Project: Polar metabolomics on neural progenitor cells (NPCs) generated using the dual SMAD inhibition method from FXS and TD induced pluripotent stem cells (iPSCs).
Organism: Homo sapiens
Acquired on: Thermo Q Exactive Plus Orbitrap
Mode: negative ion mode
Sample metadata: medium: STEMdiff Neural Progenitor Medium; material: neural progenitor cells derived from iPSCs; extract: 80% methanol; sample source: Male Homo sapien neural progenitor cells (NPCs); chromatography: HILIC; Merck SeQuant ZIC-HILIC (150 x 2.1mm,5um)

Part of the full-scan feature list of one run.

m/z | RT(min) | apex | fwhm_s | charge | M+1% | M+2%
119.035 | 10.76 | 3.0e5 | 13 | - | - | -
187.081 | 10.76 | 3.0e5 | 6 | - | - | -
207.088 | 10.76 | 2.9e5 | 13 | - | - | -
137.071 | 10.76 | 2.7e5 | 19 | - | - | -
106.048 | 10.76 | 2.6e5 | 11 | - | - | -
123.038 | 10.76 | 2.6e5 | 13 | - | - | -
139.014 | 10.76 | 2.6e5 | 17 | - | - | -
178.073 | 10.76 | 2.5e5 | 11 | - | - | -
253.084 | 10.76 | 2.5e5 | 4 | - | - | -
154.025 | 10.76 | 2.1e5 | 22 | - | - | -
282.111 | 10.76 | 2.1e5 | 6 | - | - | -
106.043 | 10.76 | 2.1e5 | 10 | - | - | -
269.116 | 10.76 | 2.0e5 | 6 | - | - | -
655.111 | 10.76 | 2.0e5 | 10 | 1 | 22 | -
192.088 | 10.76 | 2.0e5 | 11 | - | - | -
231.100 | 10.76 | 1.9e5 | 4 | - | - | -
268.096 | 10.76 | 1.8e5 | 11 | - | - | -
187.098 | 10.76 | 1.8e5 | 22 | - | - | -
243.063 | 10.76 | 1.7e5 | 10 | - | - | -
266.116 | 10.76 | 1.7e5 | 10 | - | - | -
162.041 | 10.76 | 1.7e5 | 10 | - | - | -
84.044 | 10.76 | 1.6e5 | 9 | - | - | -
142.061 | 10.76 | 1.5e5 | 9 | - | - | -
238.085 | 10.76 | 1.5e5 | 12 | - | - | -
240.100 | 10.76 | 1.4e5 | 6 | - | - | -
294.111 | 10.76 | 1.3e5 | 22 | - | - | -
226.109 | 10.76 | 1.3e5 | 6 | - | - | -
219.052 | 10.76 | 1.3e5 | 6 | - | - | -
85.039 | 10.76 | 1.3e5 | 9 | - | - | -
278.116 | 10.76 | 1.2e5 | 13 | - | - | -
354.062 | 10.77 | 1.5e5 | 10 | - | - | -
731.101 | 10.79 | 2.0e5 | 10 | - | - | -
306.067 | 10.79 | 1.7e5 | 9 | - | - | -
261.073 | 10.79 | 9.9e5 | 9 | 1 | 10 | 3
709.116 | 10.81 | 3.2e5 | 11 | - | - | -
132.029 | 10.81 | 1.8e5 | 9 | - | - | -
112.998 | 10.81 | 1.3e5 | 9 | - | - | -
229.046 | 10.81 | 1.1e6 | 8 | 1 | 10 | -
404.044 | 10.83 | 2.4e5 | 7 | 1 | 10 | -
275.018 | 10.84 | 2.4e5 | 10 | - | - | -
345.025 | 10.86 | 4.9e5 | 6 | 1 | 8 | -
252.915 | 10.86 | 3.7e5 | 6 | - | - | -
401.051 | 10.86 | 3.2e5 | 8 | 1 | 13 | -
348.903 | 10.86 | 2.5e5 | 8 | 1 | 17 | -
270.926 | 10.86 | 1.9e5 | 7 | - | - | -
269.039 | 10.86 | 1.4e5 | 7 | - | - | -
174.937 | 10.88 | 1.1e6 | 9 | - | - | -
194.936 | 10.88 | 6.4e5 | 9 | - | - | -
138.970 | 10.88 | 3.4e5 | 10 | - | - | -
254.904 | 10.88 | 2.2e5 | 9 | - | - | -
98.963 | 10.88 | 1.7e5 | 9 | - | - | -
96.962 | 10.88 | 1.5e5 | 6 | - | - | -
98.955 | 10.91 | 9.4e5 | 10 | - | - | -
216.909 | 10.91 | 5.9e5 | 9 | - | - | -
118.941 | 10.91 | 4.9e5 | 12 | - | - | -
216.919 | 10.91 | 4.7e5 | 9 | - | - | -
196.923 | 10.91 | 2.2e5 | 6 | - | - | -
103.039 | 10.91 | 1.7e5 | 9 | - | - | -
97.958 | 10.91 | 1.6e5 | 9 | - | - | -
96.955 | 10.91 | 1.4e5 | 7 | - | - | -
149.071 | 10.91 | 1.3e5 | 6 | - | - | -
504.930 | 10.93 | 8.5e5 | 13 | - | - | -
602.909 | 10.93 | 2.4e5 | 10 | 1 | 19 | 18
288.987 | 10.93 | 1.4e5 | 7 | - | - | -
85.028 | 10.95 | 8.1e5 | 6 | - | - | -
185.154 | 10.95 | 1.6e5 | 12 | - | - | -
442.018 | 10.95 | 1.4e5 | 14 | - | - | -
186.066 | 10.95 | 1.3e5 | 13 | - | - | -
504.945 | 10.96 | 1.4e5 | 16 | - | - | -
624.890 | 10.96 | 1.3e5 | 13 | 1 | 28 | -
251.962 | 10.98 | 4.7e5 | 11 | 2 | 25 | -
402.995 | 10.98 | 2.3e5 | 14 | - | - | -
505.933 | 10.98 | 2.1e5 | 13 | - | - | -
310.967 | 10.98 | 1.5e5 | 13 | - | - | -
71.012 | 10.98 | 1.3e5 | 53 | - | - | -
371.975 | 10.98 | 3.5e5 | 33 | - | - | -
117.020 | 11.00 | 5.4e5 | 14 | - | - | -
212.989 | 11.00 | 3.9e5 | 10 | - | - | -
76.987 | 11.00 | 2.7e5 | 9 | - | - | -
158.054 | 11.00 | 2.3e5 | 26 | - | - | -
72.992 | 11.00 | 2.2e5 | 9 | - | - | -
178.073 | 11.00 | 2.2e5 | 7 | - | - | -
180.041 | 11.00 | 2.2e5 | 39 | - | - | -
108.032 | 11.00 | 2.1e5 | 14 | - | - | -
92.013 | 11.00 | 2.0e5 | 13 | - | - | -
187.073 | 11.00 | 1.9e5 | 23 | - | - | -
83.032 | 11.00 | 1.9e5 | 7 | - | - | -
207.052 | 11.00 | 1.7e5 | 13 | - | - | -
176.065 | 11.00 | 1.6e5 | 6 | - | - | -
214.109 | 11.00 | 1.6e5 | 10 | - | - | -
82.048 | 11.00 | 1.6e5 | 13 | - | - | -
123.066 | 11.00 | 1.5e5 | 39 | - | - | -
130.022 | 11.00 | 1.5e5 | 10 | - | - | -
93.027 | 11.00 | 1.4e5 | 9 | - | - | -
148.014 | 11.00 | 1.4e5 | 6 | - | - | -
165.066 | 11.00 | 1.3e5 | 6 | - | - | -
93.019 | 11.00 | 1.3e5 | 7 | - | - | -
293.997 | 11.02 | 4.6e5 | 24 | - | - | -
230.999 | 11.02 | 4.3e5 | 9 | - | - | -
187.081 | 11.02 | 1.7e5 | 19 | - | - | -
